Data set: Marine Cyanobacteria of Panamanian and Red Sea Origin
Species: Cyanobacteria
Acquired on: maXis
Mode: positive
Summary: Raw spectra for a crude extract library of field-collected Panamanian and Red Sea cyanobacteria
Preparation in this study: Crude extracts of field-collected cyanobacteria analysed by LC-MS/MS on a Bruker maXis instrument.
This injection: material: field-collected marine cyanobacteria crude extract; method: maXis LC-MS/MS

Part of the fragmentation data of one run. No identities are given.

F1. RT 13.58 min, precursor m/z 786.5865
[189.092,11] [207.099,16] [208.098,6] [215.070,5] [219.069,5] [233.080,8] [235.097,16] [250.117,6] [261.075,9] [279.086,40] [297.097,22] [505.277,8] [506.275,8] [565.298,10] [596.419,7] [617.405,17] [618.406,8] [673.464,6] [674.463,18] [675.462,9] [677.422,43] [678.426,14] [679.448,12] [729.527,23] [730.517,8] [784.492,6] [784.570,23] [786.582,100]

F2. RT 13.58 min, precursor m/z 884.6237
[122.095,14] [284.162,5] [310.150,6] [328.149,6] [374.159,9] [374.230,6] [393.177,9] [443.257,7] [489.249,5] [503.243,5] [534.267,6] [548.225,6] [549.249,14] [550.242,6] [591.263,5] [608.264,10] [609.269,35] [610.273,13] [610.918,5] [712.446,7] [712.477,6] [772.498,10] [824.602,10] [825.605,9] [881.616,7] [881.682,7] [882.587,11] [884.621,100]

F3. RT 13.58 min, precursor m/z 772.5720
[166.097,7] [186.115,7] [205.094,7] [207.104,7] [245.194,7] [265.153,6] [266.133,7] [279.088,7] [279.152,7] [335.216,17] [349.244,8] [351.191,7] [353.167,10] [391.282,32] [392.285,21] [408.249,9] [511.267,11] [519.363,27] [520.360,7] [521.401,6] [561.389,7] [575.421,6] [638.475,6] [660.444,6] [661.439,8] [769.586,7] [770.571,12] [772.569,100]

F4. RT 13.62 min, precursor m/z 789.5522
[187.076,1] [189.092,2] [207.103,6] [217.086,2] [233.080,3] [235.097,6] [251.091,3] [261.077,3] [279.087,21] [280.090,4] [297.098,7] [298.101,1] [305.174,1] [353.161,1] [505.279,3] [506.280,2] [565.299,2] [617.404,10] [618.407,4] [674.461,1] [677.428,7] [678.428,4] [729.528,13] [730.533,5] [731.536,2] [786.585,7] [787.592,5] [789.551,100]

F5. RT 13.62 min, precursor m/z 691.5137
[105.071,2] [305.184,1] [353.124,2] [393.191,2] [403.237,1] [411.188,2] [449.250,2] [465.241,2] [466.251,3] [467.261,7] [468.268,1] [469.265,2] [577.372,6] [578.376,4] [579.386,19] [580.388,8] [581.397,3] [635.432,2] [658.468,2] [687.263,2] [687.520,1] [688.478,2] [688.561,2] [689.498,29] [691.514,100]

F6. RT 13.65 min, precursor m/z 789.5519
[189.092,2] [205.089,2] [207.101,5] [215.071,1] [217.087,2] [233.080,3] [235.097,5] [251.092,2] [261.076,3] [279.087,25] [280.091,4] [297.097,8] [317.173,1] [353.163,2] [505.279,3] [617.402,9] [618.407,3] [619.407,2] [673.467,1] [674.463,2] [677.425,8] [678.429,4] [729.529,14] [730.530,6] [731.537,2] [786.588,9] [787.590,7] [789.552,100]

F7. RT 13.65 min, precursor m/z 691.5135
[157.100,2] [207.103,1] [353.122,1] [449.259,2] [465.258,2] [466.241,2] [466.286,1] [467.259,5] [468.283,1] [503.301,2] [521.303,1] [577.372,8] [578.374,2] [579.385,12] [580.389,8] [594.541,2] [636.459,2] [687.556,2] [688.534,2] [688.629,2] [689.498,30] [689.602,2] [691.513,100]

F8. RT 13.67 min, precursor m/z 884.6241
[122.097,4] [300.165,3] [302.173,6] [328.154,6] [330.165,2] [346.163,3] [356.153,3] [374.162,21] [375.162,4] [392.172,4] [549.251,4] [591.264,2] [593.269,3] [600.348,3] [609.271,9] [610.267,4] [712.476,5] [713.497,3] [768.533,3] [772.496,5] [824.602,14] [825.603,7] [826.610,3] [827.549,3] [828.550,3] [882.607,4] [882.670,3] [884.623,100]

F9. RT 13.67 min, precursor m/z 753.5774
[181.120,4] [306.200,3] [364.139,4] [403.270,4] [411.263,5] [431.250,9] [432.239,6] [469.315,12] [470.320,6] [500.377,3] [515.388,7] [516.380,9] [544.374,6] [645.455,10] [646.457,8] [709.392,7] [711.376,8] [712.375,5] [749.498,4] [749.578,6] [750.512,4] [750.588,5] [751.570,100] [753.580,20]

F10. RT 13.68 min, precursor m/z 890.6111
[122.097,12] [124.088,5] [128.106,18] [206.117,4] [264.133,6] [279.088,4] [337.145,5] [374.160,5] [460.223,4] [510.416,4] [515.239,6] [549.243,3] [560.237,5] [576.264,6] [592.273,7] [609.275,6] [610.274,6] [657.431,4] [774.505,5] [826.610,4] [828.547,5] [885.617,5] [886.557,9] [886.629,26] [887.570,100] [888.478,4] [888.573,65] [888.811,4]

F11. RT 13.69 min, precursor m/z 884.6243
[122.096,4] [146.117,3] [217.103,2] [254.152,3] [302.174,3] [328.154,3] [330.172,3] [356.150,3] [374.161,13] [392.168,4] [515.245,2] [550.263,2] [575.264,2] [591.261,3] [593.279,5] [608.259,4] [609.269,6] [610.276,3] [712.470,7] [713.481,5] [772.500,4] [773.518,2] [824.596,12] [825.600,12] [826.606,3] [882.593,3] [882.653,2] [884.621,100]

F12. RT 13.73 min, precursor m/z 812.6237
[146.117,31] [185.134,15] [206.123,16] [207.127,16] [279.093,14] [350.328,16] [534.262,34] [535.268,100] [536.272,31] [667.510,10] [757.573,13] [809.514,10] [809.638,16] [810.260,11] [810.650,16] [810.760,16] [812.622,60]

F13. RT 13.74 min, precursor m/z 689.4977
[151.073,2] [195.152,2] [335.110,3] [347.181,2] [353.120,3] [404.252,2] [421.261,2] [447.240,4] [459.315,2] [465.250,16] [466.252,5] [467.263,5] [505.302,2] [521.307,3] [522.328,3] [526.267,2] [533.407,2] [534.377,2] [562.541,2] [577.372,30] [578.373,12] [579.382,10] [580.386,5] [686.490,3] [686.542,2] [687.470,3] [687.540,6] [689.499,100]

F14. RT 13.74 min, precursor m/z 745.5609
[217.205,5] [347.182,7] [371.209,6] [391.169,4] [409.173,5] [411.195,6] [521.306,7] [522.305,5] [523.313,4] [587.462,6] [633.436,27] [634.443,9] [635.451,16] [637.459,5] [709.372,5] [743.002,4] [743.355,6] [743.568,6] [745.556,100]

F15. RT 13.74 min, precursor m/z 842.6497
[189.092,12] [205.087,9] [207.103,12] [217.086,10] [218.085,9] [219.062,7] [233.080,17] [234.091,7] [235.097,12] [251.092,17] [261.076,21] [279.086,100] [280.092,17] [297.099,61] [298.099,11] [409.229,11] [561.340,10] [565.243,8] [651.485,10] [673.465,32] [674.466,12] [733.486,25] [734.484,18] [785.590,54] [786.593,15] [787.601,14] [840.634,16] [842.648,43]

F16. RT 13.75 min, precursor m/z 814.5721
[122.095,7] [146.116,6] [253.111,8] [507.277,5] [534.264,17] [535.271,33] [536.279,20] [555.410,5] [662.537,6] [706.529,11] [747.575,5] [811.576,7] [812.058,13] [812.619,15] [814.571,100]

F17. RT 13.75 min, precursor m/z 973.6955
[146.117,18] [147.123,10] [236.112,8] [287.104,9] [307.117,7] [326.176,7] [333.092,6] [351.104,10] [354.166,12] [400.195,8] [418.180,14] [433.228,7] [448.193,9] [457.262,8] [463.295,6] [501.326,16] [591.383,9] [618.352,6] [675.499,9] [911.653,13] [912.662,8] [913.669,19] [914.664,9] [970.656,27] [970.723,15] [970.792,9] [971.690,49] [973.697,100]

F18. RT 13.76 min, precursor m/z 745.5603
[162.125,5] [169.049,5] [284.137,5] [459.309,6] [472.359,6] [504.308,5] [505.305,4] [521.138,6] [521.312,27] [522.316,5] [523.326,5] [523.395,4] [524.327,9] [633.435,25] [634.442,28] [635.451,38] [636.452,7] [637.460,4] [709.382,8] [741.682,4] [742.652,7] [743.547,5] [743.588,9] [745.561,100]

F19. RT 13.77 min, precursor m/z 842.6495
[189.092,5] [207.101,6] [217.086,9] [233.080,16] [234.081,6] [251.094,13] [261.074,13] [269.099,5] [279.086,100] [280.090,15] [297.099,61] [298.103,10] [409.222,5] [503.245,7] [561.343,12] [565.245,6] [621.359,5] [651.482,11] [652.483,5] [673.466,25] [674.469,10] [730.516,10] [733.486,19] [785.593,38] [786.595,21] [840.520,5] [840.635,20] [842.644,28]

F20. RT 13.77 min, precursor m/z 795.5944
[171.055,15] [181.050,14] [189.092,11] [216.073,13] [233.080,15] [234.089,13] [261.073,17] [279.083,31] [280.090,25] [281.092,10] [283.259,14] [297.100,15] [298.101,25] [395.186,12] [410.220,10] [468.343,15] [489.252,15] [574.333,23] [680.456,11] [686.462,44] [686.515,13] [687.470,15] [708.430,14] [731.534,16] [791.567,100] [792.575,36] [793.561,50] [795.599,60]

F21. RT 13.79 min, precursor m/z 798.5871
[249.115,7] [279.095,4] [306.205,5] [417.237,8] [556.331,5] [574.337,5] [686.463,23] [687.461,11] [688.448,4] [689.460,5] [795.064,4] [795.522,6] [795.609,6] [796.599,8] [798.589,100]

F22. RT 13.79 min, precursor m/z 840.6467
[161.061,8] [187.072,8] [189.090,9] [205.082,8] [207.101,16] [215.070,10] [217.084,8] [233.080,46] [235.103,22] [251.090,19] [261.074,45] [279.086,100] [280.091,12] [297.097,50] [503.238,7] [561.344,12] [565.243,17] [566.242,10] [651.489,15] [652.462,9] [673.460,24] [674.472,7] [726.419,7] [733.488,20] [763.620,10] [785.592,36] [838.531,9] [840.637,24]

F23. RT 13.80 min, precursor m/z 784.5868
[177.086,8] [187.077,7] [189.057,6] [205.085,14] [215.068,6] [219.064,5] [223.096,5] [233.081,36] [251.089,20] [261.076,12] [279.086,100] [280.089,11] [297.097,42] [307.149,6] [353.162,7] [417.296,6] [465.285,4] [547.289,4] [560.316,4] [595.414,6] [617.396,19] [674.454,4] [677.429,15] [707.543,4] [729.526,17] [730.531,8] [782.521,5] [784.579,14]

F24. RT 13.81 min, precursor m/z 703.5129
[163.077,2] [164.093,7] [256.059,2] [279.095,2] [325.203,4] [349.124,3] [368.141,2] [409.395,2] [419.293,2] [461.254,5] [462.252,2] [479.260,14] [480.270,6] [533.400,2] [591.387,37] [592.391,11] [593.397,4] [595.422,2] [645.500,3] [646.505,3] [647.441,2] [700.546,2] [700.639,2] [701.475,2] [701.555,3] [701.635,2] [701.709,2] [703.512,100]

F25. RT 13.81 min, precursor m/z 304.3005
[212.237,19] [304.301,100]

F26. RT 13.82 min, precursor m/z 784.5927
[177.093,9] [189.092,9] [205.083,9] [207.101,11] [215.071,13] [217.085,8] [223.092,10] [233.081,24] [235.092,7] [251.089,35] [261.076,22] [279.086,100] [279.203,7] [280.086,8] [283.270,10] [297.098,47] [505.275,13] [561.338,11] [562.334,7] [565.299,12] [617.396,18] [675.470,10] [677.416,12] [678.439,13] [707.552,8] [729.525,16] [730.519,9] [784.593,10]

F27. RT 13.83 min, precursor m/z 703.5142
[164.094,2] [253.074,1] [349.121,2] [367.134,2] [461.248,2] [462.248,1] [479.262,10] [480.267,4] [481.259,1] [586.290,1] [591.384,22] [592.388,7] [593.390,2] [647.450,1] [700.549,1] [700.651,1] [703.513,100]

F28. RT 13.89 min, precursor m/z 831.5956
[146.117,16] [147.119,12] [148.120,5] [155.105,6] [589.352,6] [608.360,4] [701.450,5] [719.462,18] [827.645,10] [828.640,5] [829.650,8] [831.596,100]

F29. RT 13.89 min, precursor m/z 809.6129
[128.108,15] [130.158,13] [146.115,4] [181.049,7] [209.085,4] [235.066,5] [235.093,9] [236.141,6] [253.082,5] [261.074,10] [263.099,5] [310.131,4] [322.146,7] [439.267,7] [440.264,6] [534.261,11] [535.268,14] [536.271,10] [551.383,7] [568.342,4] [703.509,16] [704.513,11] [805.554,5] [806.548,5] [806.594,5] [807.542,7] [807.678,6] [809.611,100]

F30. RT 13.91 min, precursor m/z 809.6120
[128.107,4] [130.157,12] [133.060,5] [146.122,13] [163.076,4] [207.070,5] [210.094,5] [235.052,7] [253.067,5] [307.077,6] [313.267,6] [317.032,5] [343.099,4] [417.967,5] [439.268,14] [519.366,6] [527.337,5] [534.269,5] [535.268,10] [537.279,4] [567.358,6] [681.533,5] [703.515,16] [805.585,5] [806.600,8] [807.542,5] [807.685,4] [809.609,100]

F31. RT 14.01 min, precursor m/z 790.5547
[100.074,5] [122.098,14] [123.097,4] [124.088,6] [125.092,4] [128.107,100] [129.111,23] [130.117,3] [130.160,39] [131.160,4] [181.047,5] [279.077,3] [329.206,3] [335.149,5] [495.262,6] [496.268,5] [497.266,3] [515.416,5] [551.336,6] [553.320,5] [607.368,3] [608.389,5] [663.456,15] [664.455,4] [787.391,5] [787.622,5] [788.539,6] [790.565,9]

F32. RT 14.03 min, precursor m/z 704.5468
[190.123,9] [217.123,5] [226.123,4] [227.109,4] [244.134,5] [245.114,16] [258.149,4] [276.159,5] [286.144,21] [287.149,6] [304.153,14] [308.150,5] [322.163,22] [323.171,4] [350.157,22] [351.166,6] [434.293,11] [462.282,10] [463.289,8] [495.264,5] [546.421,4] [574.411,5] [591.386,17] [592.400,4] [701.415,4] [701.533,6] [702.544,4] [704.545,100]

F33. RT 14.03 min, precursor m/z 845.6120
[177.086,5] [184.111,9] [185.109,8] [186.129,14] [205.087,8] [207.099,6] [233.080,5] [235.103,6] [251.089,10] [261.079,5] [279.085,56] [280.090,11] [297.098,10] [298.101,8] [311.297,7] [479.295,4] [561.340,5] [562.344,5] [565.247,6] [673.460,5] [675.460,5] [733.488,6] [785.590,11] [786.589,6] [788.587,5] [842.654,6] [843.671,5] [845.609,100]

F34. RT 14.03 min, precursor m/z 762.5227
[98.073,5] [102.127,5] [311.248,6] [409.233,4] [439.206,14] [440.215,14] [495.265,80] [496.089,6] [496.269,38] [497.284,14] [499.371,5] [551.329,55] [552.330,23] [553.330,12] [554.344,6] [607.391,38] [608.400,11] [609.401,7] [647.437,7] [663.452,100] [664.459,73] [665.459,15] [666.455,12] [725.375,21] [726.378,6] [759.570,7] [760.584,19] [762.520,12]

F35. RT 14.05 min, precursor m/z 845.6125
[168.081,5] [179.112,10] [180.171,5] [184.114,23] [184.166,11] [185.108,26] [185.173,5] [186.130,12] [187.125,12] [233.078,12] [251.087,8] [279.085,77] [280.090,9] [297.096,12] [298.101,7] [311.286,7] [409.214,7] [565.243,5] [673.462,12] [733.475,8] [734.498,5] [785.579,10] [786.590,5] [842.704,6] [843.528,5] [843.588,15] [844.094,10] [845.611,100]

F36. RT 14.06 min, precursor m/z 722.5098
[495.265,12] [496.272,4] [551.328,5] [663.456,15] [664.456,6] [685.435,100] [686.439,27]

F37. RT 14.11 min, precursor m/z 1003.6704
[291.131,5] [313.111,7] [331.113,5] [333.146,7] [337.103,5] [339.283,9] [341.157,5] [349.113,4] [359.114,11] [377.122,19] [378.117,6] [387.167,9] [395.136,11] [396.128,5] [398.187,6] [433.175,4] [434.182,5] [452.188,5] [792.578,8] [940.664,5] [943.663,7] [944.671,8] [945.649,7] [999.676,9] [1000.705,39] [1001.549,4] [1001.710,18] [1003.665,100]

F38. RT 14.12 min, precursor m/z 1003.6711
[228.079,10] [331.118,13] [341.265,7] [343.173,9] [360.122,16] [377.124,31] [378.121,12] [389.188,6] [395.134,7] [415.171,7] [451.189,10] [831.514,9] [887.567,7] [940.670,9] [941.726,7] [943.634,11] [944.648,8] [945.662,7] [999.687,10] [1000.705,51] [1001.704,36] [1003.670,100]

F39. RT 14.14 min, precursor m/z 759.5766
[94.065,2] [101.073,2] [209.074,1] [226.946,1] [235.126,1] [317.904,1] [405.179,3] [406.200,1] [423.197,3] [424.203,1] [495.262,2] [517.311,1] [535.324,10] [536.332,3] [537.329,2] [647.448,25] [648.453,11] [649.436,3] [663.456,1] [742.566,1] [756.490,1] [756.614,1] [756.698,1] [757.531,1] [757.595,1] [759.576,100]

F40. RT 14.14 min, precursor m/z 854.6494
[122.095,4] [189.134,2] [190.158,2] [191.150,2] [194.157,2] [249.112,3] [480.338,2] [518.274,3] [630.400,8] [631.405,3] [742.525,17] [743.523,8] [744.530,2] [745.524,2] [799.616,4] [852.560,3] [852.638,2] [854.646,100]

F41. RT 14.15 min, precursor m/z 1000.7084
[243.177,13] [287.126,9] [303.119,19] [310.834,13] [315.126,18] [331.114,27] [335.217,16] [337.111,20] [337.139,9] [339.291,12] [346.183,12] [377.123,62] [379.931,12] [395.145,12] [403.290,12] [405.190,15] [416.174,10] [464.327,12] [528.331,12] [759.573,12] [760.567,9] [938.677,11] [941.695,15] [943.641,31] [945.662,11] [997.717,17] [998.697,50] [1000.703,100]

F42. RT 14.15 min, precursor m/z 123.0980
[92.046,10] [103.957,12] [105.957,16] [106.065,51] [107.073,100] [108.078,24] [120.082,15] [121.087,23] [123.098,37]

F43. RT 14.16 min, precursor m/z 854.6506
[64.991,5] [118.123,6] [122.096,3] [164.913,4] [189.144,9] [195.097,4] [207.100,3] [226.949,7] [246.173,5] [279.082,3] [299.204,3] [414.187,4] [630.405,5] [650.420,3] [651.448,5] [742.519,12] [742.623,3] [743.525,11] [744.530,3] [851.529,4] [851.613,5] [851.736,5] [854.649,100]
